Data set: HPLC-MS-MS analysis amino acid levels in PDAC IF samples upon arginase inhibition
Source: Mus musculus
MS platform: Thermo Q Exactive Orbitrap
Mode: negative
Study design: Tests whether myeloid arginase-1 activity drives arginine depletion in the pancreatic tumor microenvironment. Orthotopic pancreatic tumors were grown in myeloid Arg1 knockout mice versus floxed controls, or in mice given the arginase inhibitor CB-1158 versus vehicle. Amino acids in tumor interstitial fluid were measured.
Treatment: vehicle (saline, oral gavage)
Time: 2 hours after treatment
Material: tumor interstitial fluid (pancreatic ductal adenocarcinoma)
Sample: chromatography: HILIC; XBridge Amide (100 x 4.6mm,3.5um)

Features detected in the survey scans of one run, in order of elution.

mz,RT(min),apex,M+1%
89.015,11.12,5.2e4,-
340.057,11.12,3.4e4,-
123.027,11.12,1.9e4,-
88.989,11.12,1.7e4,-
168.043,11.14,5.6e5,-
122.985,11.14,2.6e4,-
236.005,11.14,2.1e4,-
178.840,11.14,2.0e4,-
222.968,11.14,1.8e4,-
88.994,11.17,6.2e4,-
214.922,11.17,3.7e4,-
133.019,11.17,2.4e4,-
96.960,11.17,2.0e4,-
151.040,11.17,1.7e4,-
292.899,11.19,2.6e4,-
132.900,11.19,2.1e4,-
194.956,11.19,1.7e4,-
61.990,11.22,2.0e4,-
119.072,11.22,1.7e4,-
136.101,11.22,1.7e4,-
135.921,11.22,1.7e4,-
135.895,11.25,4.3e4,-
180.840,11.25,2.6e4,-
119.039,11.25,2.5e4,-
130.092,11.25,2.5e4,-
298.933,11.25,2.3e4,-
121.014,11.25,2.2e4,-
445.187,11.25,2.0e4,-
240.908,11.25,2.0e4,-
155.008,11.25,1.8e4,-
114.056,11.27,8.2e5,-
158.993,11.27,1.9e5,-
198.909,11.27,1.0e5,-
141.079,11.27,4.1e4,-
268.779,11.27,3.2e4,-
296.937,11.27,2.4e4,-
133.010,11.27,1.9e4,-
398.825,11.27,1.8e4,-
197.994,11.27,1.6e4,-
176.949,11.30,1.7e5,-
178.945,11.30,1.3e5,-
136.892,11.30,1.1e5,-
176.843,11.30,5.0e4,-
194.947,11.30,5.0e4,-
236.916,11.30,4.4e4,-
178.844,11.30,3.4e4,-
133.009,11.30,2.8e4,-
200.986,11.30,2.5e4,-
131.085,11.30,2.2e4,-
238.912,11.32,4.9e4,-
254.974,11.32,2.8e4,-
290.904,11.32,2.2e4,-
100.040,11.32,2.1e4,-
88.994,11.35,5.8e4,-
159.030,11.35,1.6e4,-
140.957,11.37,3.4e4,-
136.101,11.37,2.2e4,-
270.935,11.37,2.0e4,-
260.952,11.37,1.7e4,-
141.012,11.40,9.9e4,-
100.969,11.40,3.0e4,-
332.951,11.40,1.6e4,-
177.949,11.42,1.7e4,-
134.895,11.45,3.6e5,-
173.004,11.45,2.3e5,-
174.947,11.45,5.1e4,-
132.954,11.45,3.5e4,-
157.062,11.45,1.9e4,-
142.999,11.47,1.4e5,-
63.993,11.47,2.3e4,-
235.974,11.47,1.6e4,-
288.909,11.50,4.0e4,-
254.015,11.50,3.4e4,-
117.976,11.50,1.6e4,-
119.017,11.52,7.1e5,-
125.900,11.52,5.3e4,-
140.986,11.52,3.0e4,-
136.101,11.52,2.8e4,-
170.902,11.52,2.1e4,-
75.009,11.55,3.1e5,-
201.136,11.55,3.9e4,-
132.954,11.55,3.0e4,-
270.778,11.55,3.0e4,-
80.917,11.55,1.9e4,-
192.067,11.55,1.7e4,-
137.025,11.58,3.7e4,-
141.011,11.60,9.8e4,-
140.972,11.60,4.0e4,-
305.023,11.60,2.8e4,-
140.998,11.60,2.6e4,-
310.902,11.60,2.2e4,-
130.091,11.60,1.6e4,-
89.002,11.63,7.7e4,-
89.016,11.63,4.8e4,-
90.028,11.65,7.5e5,-
103.040,11.65,5.2e5,-
89.035,11.65,6.4e4,-
121.031,11.65,3.7e4,-
60.020,11.65,3.3e4,-
130.092,11.65,2.1e4,-
146.025,11.65,1.9e4,-
144.030,11.65,1.9e4,-
123.027,11.68,2.0e4,-
141.063,11.70,2.8e4,-
114.056,11.75,7.9e5,-
139.099,11.75,3.6e4,-
97.041,11.75,2.5e4,-
145.087,11.75,2.4e4,-
257.114,11.75,2.3e4,-
320.048,11.75,1.9e4,-
196.052,11.78,1.5e5,-
138.137,11.78,1.4e5,-
223.071,11.78,6.1e4,-
133.009,11.78,3.6e4,-
219.093,11.78,3.1e4,-
156.984,11.78,3.0e4,-
113.036,11.78,1.8e4,-
198.049,11.80,5.0e4,-
302.100,11.80,4.1e4,-
274.026,11.80,1.8e4,-
126.020,11.80,1.7e4,-
154.062,11.83,1.0e5,-
135.030,11.83,8.3e4,-
318.074,11.83,5.2e4,-
321.160,11.83,5.2e4,-
125.900,11.83,5.1e4,-
178.086,11.83,2.8e4,-
371.105,11.83,2.3e4,-
272.038,11.83,1.7e4,-
221.100,11.83,1.6e4,-
115.004,11.85,2.5e5,-
138.101,11.85,1.8e5,-
138.112,11.85,7.1e4,-
89.037,11.85,4.1e4,-
137.341,11.85,2.5e4,-
148.033,11.85,2.4e4,-
397.154,11.85,2.1e4,-
138.099,11.88,3.3e5,19
138.098,11.88,3.1e5,-
138.138,11.88,1.5e5,-
138.033,11.88,1.2e5,-
299.176,11.88,8.6e4,-
89.047,11.88,7.5e4,-
88.994,11.88,5.9e4,-
192.023,11.88,5.3e4,-
213.086,11.88,4.3e4,-
229.059,11.88,3.8e4,-
140.986,11.88,1.9e4,-
258.052,11.88,1.8e4,-
150.056,11.88,1.8e4,-
97.975,11.88,1.8e4,-
375.163,11.88,1.6e4,-
220.096,11.90,7.0e5,-
145.098,11.90,6.5e5,-
137.096,11.90,5.3e5,-
312.059,11.90,1.5e5,-
189.124,11.90,1.3e5,-
212.026,11.90,9.0e4,-
60.020,11.90,4.1e4,-
132.080,11.90,2.6e4,-
138.429,11.90,2.5e4,-
121.013,11.90,2.0e4,-
313.058,11.90,1.7e4,-
192.067,11.90,1.6e4,-
227.071,11.90,1.6e4,-
236.070,11.93,5.9e5,3
195.051,11.93,3.3e5,-
234.081,11.93,2.4e5,-
296.083,11.93,1.2e5,-
315.150,11.93,7.1e4,-
141.011,11.93,6.6e4,-
214.023,11.93,4.5e4,-
174.070,11.93,3.6e4,-
238.892,11.93,3.4e4,-
136.093,11.93,2.7e4,-
294.029,11.93,2.5e4,-
137.759,11.93,2.4e4,-
336.095,11.93,2.3e4,-
235.067,11.93,2.3e4,-
277.194,11.93,2.0e4,-
121.014,11.93,2.0e4,-
189.041,11.93,2.0e4,-
206.081,11.93,1.9e4,-
108.029,11.93,1.9e4,-
130.060,11.93,1.9e4,-
164.035,11.93,1.7e4,-
90.028,11.95,7.2e5,-
132.030,11.95,9.3e4,-
276.128,11.95,6.6e4,-
209.030,11.95,5.8e4,-
354.106,11.95,5.3e4,-
89.113,11.95,4.3e4,-
136.087,11.95,3.5e4,-
163.025,11.95,3.0e4,-
155.046,11.95,2.5e4,-
334.048,11.95,2.4e4,-
171.875,11.95,1.7e4,-
138.082,11.97,4.3e4,-
119.039,11.97,2.4e4,-
258.118,11.97,2.3e4,-
